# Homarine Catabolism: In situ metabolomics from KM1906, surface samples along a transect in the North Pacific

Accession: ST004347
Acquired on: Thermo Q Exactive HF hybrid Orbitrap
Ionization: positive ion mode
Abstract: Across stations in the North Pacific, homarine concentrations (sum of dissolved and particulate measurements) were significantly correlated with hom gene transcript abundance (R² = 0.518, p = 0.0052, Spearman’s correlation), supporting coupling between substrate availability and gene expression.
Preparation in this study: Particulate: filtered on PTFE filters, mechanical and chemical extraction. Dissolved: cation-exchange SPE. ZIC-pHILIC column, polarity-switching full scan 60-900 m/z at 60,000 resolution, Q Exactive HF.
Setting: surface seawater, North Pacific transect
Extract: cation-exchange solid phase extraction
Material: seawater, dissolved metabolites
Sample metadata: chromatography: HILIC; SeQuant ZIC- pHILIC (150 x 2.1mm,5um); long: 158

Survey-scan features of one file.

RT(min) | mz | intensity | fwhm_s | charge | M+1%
17.59 | 144.928 | 1.1e5 | 183 | - | -
17.59 | 234.918 | 1.0e5 | 74 | - | -
17.60 | 128.954 | 1.4e6 | 184 | - | -
17.60 | 100.076 | 2.8e5 | 70 | - | -
17.77 | 328.834 | 9.3e4 | 25 | - | -
17.83 | 284.870 | 9.2e5 | 22 | - | -
17.83 | 362.848 | 1.0e5 | 21 | - | -
17.85 | 307.946 | 1.4e5 | 21 | - | -
17.85 | 497.832 | 1.2e5 | 12 | - | -
17.85 | 340.866 | 1.1e5 | 22 | - | -
17.86 | 279.915 | 4.3e5 | 18 | - | -
17.86 | 360.907 | 1.6e5 | 18 | - | -
17.86 | 335.910 | 1.5e5 | 17 | - | -
17.86 | 303.915 | 1.0e5 | 18 | - | -
17.86 | 170.027 | 9.3e4 | 473 | - | -
17.88 | 257.933 | 6.4e6 | 14 | 1 | 1
17.88 | 274.960 | 8.0e5 | 14 | - | -
17.88 | 514.859 | 7.5e5 | 12 | - | -
17.88 | 524.770 | 2.8e5 | 15 | - | -
17.88 | 325.897 | 2.4e5 | 21 | - | -
17.88 | 546.752 | 1.9e5 | 16 | - | -
17.88 | 541.797 | 1.5e5 | 12 | - | -
17.88 | 130.159 | 1.3e5 | 109 | - | -
17.88 | 536.841 | 1.1e5 | 13 | - | -
17.88 | 776.740 | 9.7e4 | 8 | - | -
17.89 | 262.888 | 2.0e6 | 18 | - | -
17.89 | 519.815 | 5.4e5 | 12 | - | -
17.91 | 75.056 | 2.4e5 | 35 | - | -
17.91 | 124.087 | 2.2e5 | 68 | - | -
17.91 | 502.787 | 9.1e4 | 11 | - | -
17.97 | 75.056 | 2.6e5 | 5 | - | -
17.99 | 306.852 | 3.0e5 | 25 | - | -
18.10 | 123.041 | 2.1e5 | 31 | - | -
18.11 | 112.062 | 1.1e5 | 19 | - | -
18.16 | 92.037 | 1.8e5 | 6 | - | -
18.20 | 123.041 | 2.1e5 | 4 | 1 | 14
18.34 | 354.926 | 1.3e5 | 14 | - | -
18.36 | 337.899 | 5.3e5 | 12 | - | -
18.36 | 342.855 | 2.2e5 | 12 | - | -
18.36 | 364.837 | 1.9e5 | 12 | - | -
